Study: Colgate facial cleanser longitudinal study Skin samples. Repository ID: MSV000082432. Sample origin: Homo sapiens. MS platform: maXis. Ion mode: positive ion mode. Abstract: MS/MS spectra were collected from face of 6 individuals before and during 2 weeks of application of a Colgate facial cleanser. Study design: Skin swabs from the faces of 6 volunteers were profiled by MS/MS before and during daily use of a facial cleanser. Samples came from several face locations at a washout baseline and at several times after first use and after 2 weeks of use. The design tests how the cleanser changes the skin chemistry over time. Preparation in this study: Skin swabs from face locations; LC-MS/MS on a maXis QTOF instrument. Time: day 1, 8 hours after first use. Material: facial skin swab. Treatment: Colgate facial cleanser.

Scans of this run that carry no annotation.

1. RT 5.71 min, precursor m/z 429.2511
strong (>30%): 349.2933
medium (5-30%): 133.0722 177.1038 195.1208 196.1235 350.2993 351.3009
weak (<5%): 107.0742 124.9820 154.9771 155.1781 156.1771 173.1037 198.1260 211.9265 265.1421 288.9831 367.1291

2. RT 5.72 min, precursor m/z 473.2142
strong (>30%): 393.3278 394.3287
medium (5-30%): 89.0592 133.0827 239.1486 243.2312 287.2559 395.3378 473.2191
weak (<5%): 90.0639 221.1371 240.1490 241.1543 257.0781 309.1947 393.4368 394.4073 435.2748

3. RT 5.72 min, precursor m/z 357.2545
strong (>30%): 88.0506 109.0240 136.0086 163.0768 184.1396 187.1372 229.0733 249.1865 305.2347 322.2793 322.3087 323.1826 335.2027 337.2679 339.2318 339.2745 340.2955 355.2800

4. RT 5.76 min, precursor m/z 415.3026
strong (>30%): 415.3076
medium (5-30%): 133.0678
weak (<5%): 93.0653 113.0614 133.0835 143.1163 148.0875 208.1033 272.1175 315.2298 328.1951 333.3037 355.2546 373.1360 379.2570 379.2990 387.1975 413.3515

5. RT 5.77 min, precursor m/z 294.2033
strong (>30%): 294.1994
medium (5-30%): 95.0799 107.0832 124.1122 147.0785 147.1161 151.1124 161.1353 191.1837 221.1270 233.1865 237.2392 245.0787 259.1422 265.1281 275.1649 275.1918 292.2991

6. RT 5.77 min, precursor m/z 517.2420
strong (>30%): 517.2399
medium (5-30%): 437.2698 437.3399
weak (<5%): 90.0541 134.0912 177.1032 186.9821 187.1590 199.0737 219.0988 222.1670 243.2424 249.1421 251.0953 251.2034 381.2411 397.2946 438.3470

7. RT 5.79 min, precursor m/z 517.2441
strong (>30%): 437.3450
medium (5-30%): 133.0856 177.1103 199.2015 221.1381 243.2331 283.1734 438.3506 517.2441
weak (<5%): 89.0603 99.0391 117.0929 155.1771 244.2318 284.1827 439.3531 515.2891 515.3470

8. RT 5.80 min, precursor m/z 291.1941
strong (>30%): 193.1196 291.1920
medium (5-30%): 161.1241 167.1036 171.0836 214.0431 237.2305 249.0006 255.2312 261.1350 275.1943 278.2103 289.1375 289.1862
weak (<5%): 250.1419

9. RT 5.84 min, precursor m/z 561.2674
strong (>30%): 133.0850 481.3760 482.3739 561.2736
medium (5-30%): 89.0580 177.1116 231.1476 239.1482 243.2311 257.0722 287.2496 327.2094 393.3120 483.3804
weak (<5%): 90.0645 221.1391 244.2410 328.1733

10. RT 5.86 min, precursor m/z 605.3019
strong (>30%): 525.3915
medium (5-30%): 89.0598 177.1082 239.1445 243.2366 283.1670 287.2381 335.2249 371.2305 485.3279 525.3185 526.3996 527.4017
weak (<5%): 133.0756 159.0744 189.1560 221.1474 309.1849

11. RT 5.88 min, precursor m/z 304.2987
strong (>30%): 304.3031
medium (5-30%): 91.0542 212.2388
weak (<5%): 85.0986 92.0565 97.1027 139.0461 141.0874 175.1584 211.2016 213.2451 215.1663 239.2057 240.2031 259.1594 281.0903 284.2983 285.1955

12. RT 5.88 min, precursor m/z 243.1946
strong (>30%): 95.0888 109.1039 165.1581 179.1380 183.1689 211.1676 215.1513 229.1769
medium (5-30%): 115.0706 137.1007 151.1078 163.1143 165.0956 194.1569 197.1414 216.1675 217.1406 225.1107

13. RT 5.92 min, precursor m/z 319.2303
strong (>30%): 273.1918
medium (5-30%): 245.2047 273.1490 274.1983
weak (<5%): 83.0902 97.0950 97.1031 109.0997 151.0710 151.1017 245.1664 251.1256 274.1603 275.2004 287.2030 288.2156 299.3188 317.1788

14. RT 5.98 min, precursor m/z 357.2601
strong (>30%): 357.2618
medium (5-30%): 97.0972 115.0705 121.1036 135.0494 163.0692 177.1632 178.1640 185.1286 187.1519 255.2249 292.1854 293.2149 299.2394 312.1878 337.2714 339.2128
weak (<5%): 249.1881

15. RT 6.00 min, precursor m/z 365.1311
strong (>30%): 365.1344
medium (5-30%): 135.1286 175.1131 177.0684 177.1288 195.1056 209.1446 229.2005 235.2405 258.2417 287.1580 307.1709 310.1960 321.1392 321.2233 343.1520 347.2373 363.2104

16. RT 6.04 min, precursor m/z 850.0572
strong (>30%): 808.0001
medium (5-30%): 228.9112 543.9525 563.9643 675.9789 808.9866 809.0236
weak (<5%): 123.0841 220.1387 220.9757 247.9264 299.9193 340.9221 348.9677 504.3061 655.9601 727.1011 847.5316

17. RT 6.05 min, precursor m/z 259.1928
strong (>30%): 231.1593
medium (5-30%): 107.0810 121.1044 135.1189 139.1119 149.0962 167.0878 176.1521 185.1609 189.1092 191.1819 199.1224 207.1395 209.1915 217.1429 232.1581 245.1801 259.1925

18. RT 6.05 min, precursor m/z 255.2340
strong (>30%): 219.2094 237.2177
medium (5-30%): 95.0882 97.0599 100.0869 107.0832 111.0796 140.1120 154.1252 163.1421 167.1408 168.1439 171.1363 173.1298 177.1714 181.1606 223.1586 238.2210

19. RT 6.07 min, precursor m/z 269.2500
strong (>30%): 119.0908 123.1168 127.1101 135.1134 149.1310 167.1386 177.1643 185.1486 223.1798 223.2143 225.2171 233.2235 235.2035 251.2224 251.2437 252.2327 253.2203 269.2534

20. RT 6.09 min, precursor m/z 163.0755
strong (>30%): 105.0322 163.0734
weak (<5%): 105.9569 126.0784

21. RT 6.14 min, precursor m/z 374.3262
strong (>30%): 83.0815 104.0569 104.0729 109.0962 122.0755 156.1189 181.1268 267.1890 281.2121 323.1632 355.2307 356.1829
medium (5-30%): 91.0520 95.0843 105.0672 155.1006 269.2669 293.1697

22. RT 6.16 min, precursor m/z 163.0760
strong (>30%): 105.0354 163.0772
weak (<5%): 106.0368 145.0671

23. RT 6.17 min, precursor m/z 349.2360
strong (>30%): 97.0702 99.0818 131.0870 151.1068 189.1039 219.2100 255.1771 264.2225 294.2341 301.2100 327.1833 328.1853 347.1800
medium (5-30%): 179.1518 273.0392 307.1392 347.2681

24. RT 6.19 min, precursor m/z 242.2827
strong (>30%): 183.1755 201.1867
medium (5-30%): 102.0624 109.1028 117.0919 165.1680 184.1807 202.1905 219.1954
weak (<5%): 81.0320 81.0651 83.0496 83.0816 96.0928 97.1069 164.1083 195.1710 197.1565

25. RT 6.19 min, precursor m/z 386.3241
strong (>30%): 104.0732 386.3296
medium (5-30%): 118.0900 127.0784 132.1034 173.1239 239.1729 267.1656 283.2426 323.2607 327.2716 340.1824 361.9505 368.3202 379.2075
weak (<5%): 281.2554 366.2730 383.1978

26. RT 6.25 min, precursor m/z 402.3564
strong (>30%): 283.2699
medium (5-30%): 284.2723
weak (<5%): 400.3453

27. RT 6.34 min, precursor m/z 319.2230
strong (>30%): 95.0844 101.0571 111.0687 127.0818 147.0810 159.1103 161.1312 169.1102 171.1130 187.1419 233.0701 241.2200 267.1030 275.2378 301.2154 302.2112 303.2306 317.1906

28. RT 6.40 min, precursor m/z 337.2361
strong (>30%): 291.1979 337.2380
medium (5-30%): 121.0972 123.1205 143.0076 157.0988 179.1062 197.2239 200.1881 231.1771 241.1392 245.1912 245.2086 258.0258 259.1376 287.0518 319.2800 321.2535

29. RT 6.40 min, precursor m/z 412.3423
strong (>30%): 93.0776 119.0873 151.1196 157.1056 165.1179 170.1011 175.1003 177.1055 187.1504 199.1425 237.1919 269.2512 270.2408 323.2231 349.1162 349.2296 353.2657 395.3076

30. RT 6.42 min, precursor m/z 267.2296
strong (>30%): 97.0985 123.1251 130.1028 141.1289 151.1091 217.1977 235.2120
medium (5-30%): 95.0891 109.1082 125.1369 134.1024 135.1241 169.1330 175.1440 189.1233 197.1193 227.2028 233.2219

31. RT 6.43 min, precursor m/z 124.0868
strong (>30%): 124.0897
medium (5-30%): 123.0821 124.0328

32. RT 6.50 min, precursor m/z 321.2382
strong (>30%): 321.2336
medium (5-30%): 319.2198
weak (<5%): 133.0988 141.0818 151.1067 163.1073 163.1443 181.0814 213.1991 221.0615 269.0766 281.1151 283.2604 285.2551 295.0716 297.1326 299.1133 300.1120

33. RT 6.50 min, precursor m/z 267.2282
strong (>30%): 97.0694 111.0840 123.0372 151.1576 153.1068 177.1647 191.1819 203.1961 209.1808 209.2106 217.1998 221.2050 222.1924 227.1993 235.2097 243.0706 249.0838 249.2256

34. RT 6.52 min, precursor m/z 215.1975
strong (>30%): 215.1968
medium (5-30%): 85.1010 95.0841 109.0994 180.1814 181.1625
weak (<5%): 89.0593 97.0613 97.0999 103.0744 117.0907 123.1209 131.9315 142.1310 177.1640 179.1754 187.1754 195.1753

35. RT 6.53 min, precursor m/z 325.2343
strong (>30%): 325.2299
medium (5-30%): 293.1582 293.2023
weak (<5%): 95.0764 97.0661 100.0627 106.0806 154.0905 164.1704 181.0910 277.1704 277.2164 294.2211 300.1189 307.2253 307.2775 323.2035 323.2397

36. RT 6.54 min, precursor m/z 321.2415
strong (>30%): 299.1288 319.2235
medium (5-30%): 91.0565 121.1087 125.0924 150.9862 161.1243 165.0003 191.1118 192.1267 195.1358 215.0282 277.2427 285.2353 286.2492 291.2034 303.2662 305.2338

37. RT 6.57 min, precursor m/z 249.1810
strong (>30%): 249.1792
medium (5-30%): 93.0682 137.1334 149.1351 159.0775 161.0889 167.1457 207.2059 227.0872 247.1292
weak (<5%): 188.0094

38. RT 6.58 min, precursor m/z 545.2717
strong (>30%): 545.2719
medium (5-30%): 133.0811 279.1034 293.2062 465.3770 543.3632
weak (<5%): 89.0607 163.1120 185.1360 187.1476 192.1001 229.1428 298.1323 299.1364 333.2463 402.2135 425.3223 466.3695

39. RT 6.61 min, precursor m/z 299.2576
strong (>30%): 299.2533
medium (5-30%): 107.0842 109.1003 111.0442 123.1140 137.1310 145.9591 174.1243 179.1780 193.1851 209.1966 237.1808 239.2439 248.0287 251.1969 251.2237 263.2420 283.2345

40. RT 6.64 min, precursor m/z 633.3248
strong (>30%): 633.3284
medium (5-30%): 177.1111 337.1039 421.2054 439.1960 513.3801 553.4401
weak (<5%): 127.1129 153.0720 223.0988 227.1667 255.1266 261.1559 305.1993 305.2215 321.2073 321.2365 554.4314

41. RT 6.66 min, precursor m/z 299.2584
strong (>30%): 83.0862 87.0453 109.1042 111.1190 179.1404 183.1443 191.1866 217.1969 219.1703 231.2075 235.2114 241.1797 249.2212 263.2440 267.2115 280.2144 281.2448 283.2202

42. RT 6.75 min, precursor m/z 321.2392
strong (>30%): 145.0863 321.2381
medium (5-30%): 89.0222 146.0881 201.1458 202.1396 291.2084 303.2079 319.2164
weak (<5%): 191.1377 219.1505 229.1374 241.2075 247.1572 257.0809 285.2184 287.2320 299.1459

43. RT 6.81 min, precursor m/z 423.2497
strong (>30%): 180.9921 367.1920 423.2557
medium (5-30%): 133.0903 162.9784 199.0056 237.0498 255.0681 293.0869 293.1184 311.1268 349.1739 368.1930
weak (<5%): 203.1335 229.2235 259.0713 329.1162 349.2079

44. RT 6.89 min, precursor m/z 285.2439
strong (>30%): 223.2046 239.1962 257.2090 269.2446
medium (5-30%): 93.0719 95.0835 111.0807 111.1185 121.0991 123.1165 205.1862 219.2069 221.1912 237.2234 242.2165 253.2144 254.2189 271.2240

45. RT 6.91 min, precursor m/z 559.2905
strong (>30%): 439.3133 439.3452 440.3357 479.3469 515.2366 515.2734 516.2815
medium (5-30%): 89.0541 239.0995 391.2961 395.3560 455.3391 456.3465 480.3327 516.2202 517.2773

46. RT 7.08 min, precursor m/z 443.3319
strong (>30%): 443.3345
medium (5-30%): 86.0970 133.0935 151.0972 202.1100 207.1123 235.0938 239.1806 265.9422 353.1495 377.3484 399.2234 400.1159 440.3608 441.1821 441.2419 441.2584 441.3478

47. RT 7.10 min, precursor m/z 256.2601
strong (>30%): 95.0914 97.0658 109.1041 131.0082 135.0960 149.1322 151.1513 163.1445 171.1238 181.1509 188.0114 196.0246 219.2070 221.1420 225.1928 233.1598 237.1740 239.1601

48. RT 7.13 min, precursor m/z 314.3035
strong (>30%): 95.0829 97.1117 149.0647 159.1007 190.1594 209.2024 211.1738 222.1915 231.2074 245.2225 253.2451 263.2371 265.2156 266.1949 266.2346 297.2880 312.1299 312.2240

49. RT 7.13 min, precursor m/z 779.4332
strong (>30%): 389.2218 441.2227 659.4291 659.4810 660.4453 693.9686 694.0087 699.4868 699.5397 700.4795 736.0535 777.4348 777.4882
medium (5-30%): 366.3361 371.2204 372.2527 679.4966 777.5439

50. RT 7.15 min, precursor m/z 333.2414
strong (>30%): 91.0605 111.1165 127.1356 131.0907 149.0459 149.0707 150.0617 183.1420 203.1802 220.1053 257.2514 290.1354 303.2412 314.2806 331.1505 331.1946 331.2339 331.2831

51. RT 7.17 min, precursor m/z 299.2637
strong (>30%): 253.2095 267.2215 283.2593
medium (5-30%): 111.1106 123.1138 143.0989 161.1295 179.1446 205.1974 217.1939 219.2064 235.2045 237.2109 238.2174 253.2419 254.2130 271.2207 283.2948

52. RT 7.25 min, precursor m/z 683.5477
strong (>30%): 269.2450
medium (5-30%): 133.0855 149.1368 177.1106 233.0931 270.2496 297.1401 304.2833 313.2690 349.2346 353.2617 354.2642 375.2203 405.1682 680.4450 680.4807 681.3442 681.4607

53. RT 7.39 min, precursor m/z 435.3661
strong (>30%): 133.0867 239.1521 435.3724
medium (5-30%): 89.0601 177.1108 240.1562 285.2833
weak (<5%): 97.0985 99.1141 123.0802 151.0987 195.1244 197.2252 241.2318 241.2571 286.2368 329.2976 333.1672

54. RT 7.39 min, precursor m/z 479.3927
strong (>30%): 134.0852 177.1206 283.1749 479.3999
medium (5-30%): 89.0584 113.1170 133.0861 133.0933 195.1274 265.1587 284.1636 284.1970 291.2404 329.3070 342.1346 435.3752 445.2725 477.3328

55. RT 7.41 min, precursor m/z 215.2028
strong (>30%): 105.0684 187.1656

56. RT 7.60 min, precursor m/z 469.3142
strong (>30%): 467.3298 469.3114
medium (5-30%): 153.0542 165.1275 189.1635 218.1601 229.2094 245.0635 247.0069 250.1816 281.2556 311.2964 312.2857 341.2124 407.3321 425.2774 450.3872 452.3148

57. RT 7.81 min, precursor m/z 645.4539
strong (>30%): 645.4547
medium (5-30%): 643.3864
weak (<5%): 175.1349 191.1163 213.0770 220.1866 224.9960 241.1720 270.1108 277.1880 311.2932 333.1646 361.2705 364.3197 375.2186 377.1242 643.4339 643.5071

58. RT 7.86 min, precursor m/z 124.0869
strong (>30%): 124.0867
medium (5-30%): 123.0686 123.1172
weak (<5%): 124.4077

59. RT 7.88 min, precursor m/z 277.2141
strong (>30%): 277.2181
medium (5-30%): 91.0490 141.0850 149.1340 169.0839 178.0755 237.1077 246.1081

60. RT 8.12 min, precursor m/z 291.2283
strong (>30%): 291.2325
medium (5-30%): 123.0794 182.0957 193.0538 195.1394

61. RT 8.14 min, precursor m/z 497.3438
strong (>30%): 497.3488
medium (5-30%): 123.0443 149.0569 183.0578 193.0867 224.2028 227.1713 228.1191 241.1398 255.2992 263.1838 276.2670 280.2672 294.2655 312.2407 341.2837 450.2403 478.4383

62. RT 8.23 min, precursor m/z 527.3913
strong (>30%): 527.3890
weak (<5%): 100.1119 117.0890 193.0811 217.1430 220.2126 221.0900 224.1292 247.0525 251.2024 263.1293 270.2484 274.0330 322.1552 373.2704 524.5449 525.2253 525.3846

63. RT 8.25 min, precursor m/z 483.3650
strong (>30%): 483.3624
medium (5-30%): 115.0807 481.2047 481.3632
weak (<5%): 87.0463 107.0861 110.1022 125.0993 134.0441 144.0722 166.1216 193.0558 202.1485 247.2330 271.0931 283.2608 467.3364 481.2646

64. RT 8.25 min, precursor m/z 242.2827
strong (>30%): 242.2863
medium (5-30%): 114.0921 163.1419 188.0481 193.0893 205.1946 215.1969 233.2117
weak (<5%): 240.7601

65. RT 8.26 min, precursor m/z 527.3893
strong (>30%): 527.3913
medium (5-30%): 93.0733 126.0658 190.9058 191.1121 221.0944 233.0797 259.2498 279.1170 291.1904 313.1648 398.2673 463.3866 465.1700 508.4083 509.3595 524.3766 525.2786

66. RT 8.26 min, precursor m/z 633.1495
strong (>30%): 337.3112 631.4645 633.1486
medium (5-30%): 123.0780 209.1218 231.1195 267.0010 311.1962 357.0648 359.3435 372.0860 373.0884 373.1107 374.0916 443.3701 513.3531 551.4517 631.4122

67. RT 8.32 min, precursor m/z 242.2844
strong (>30%): 242.2864
medium (5-30%): 191.1699 200.2051
weak (<5%): 203.1484 223.1228

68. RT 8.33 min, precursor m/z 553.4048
strong (>30%): 308.2254 334.2781 553.4049
medium (5-30%): 150.0326 166.1245 191.1229 197.0818 221.1324 223.0620 279.1221 281.2534 293.2181 324.2584 337.1098 538.4822 551.3966 551.6442 551.8886

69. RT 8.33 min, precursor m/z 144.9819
strong (>30%): 121.9667 144.9807
medium (5-30%): 131.9628
weak (<5%): 103.9541 122.0367

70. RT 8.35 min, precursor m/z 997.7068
strong (>30%): 997.7056
weak (<5%): 177.1075 242.2820 265.1158 307.2079 331.2597 371.1120 411.3256 423.2590 433.2752 455.2264 459.1998 527.2734 549.3431 562.4269 589.3320 776.5247 995.6937

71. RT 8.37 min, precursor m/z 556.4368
strong (>30%): 308.2226 556.4342
medium (5-30%): 175.1458 249.1462 249.2327 266.2495 293.1430 309.2257 334.2703 338.2267 371.3397 554.4222
weak (<5%): 119.0856 176.1033 235.1913 278.2057 294.2912 312.2866

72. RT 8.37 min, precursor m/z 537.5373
strong (>30%): 281.2993 282.2841 299.3078 537.5434
medium (5-30%): 179.1089 193.2044 223.0604 254.2523 257.2450 266.2484 281.2759 283.2516 283.2869 300.3064 310.3192 315.2842 521.4275 535.3823

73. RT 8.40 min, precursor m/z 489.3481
strong (>30%): 233.1139 489.3536
medium (5-30%): 93.0706 97.0663 131.0795 141.1055 181.1206 182.0864 197.0764 205.1562 210.0829 212.1627 235.1169 269.2549 285.2260 487.3317
weak (<5%): 306.8174 381.2748

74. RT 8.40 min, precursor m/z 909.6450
strong (>30%): 909.6537
medium (5-30%): 470.2938
weak (<5%): 153.0844 222.1416 231.9551 237.1290 281.2571 287.1940 309.2277 435.0671 459.1502 469.2912 489.2939 828.6822 890.6041 905.7037 906.7022 907.5605
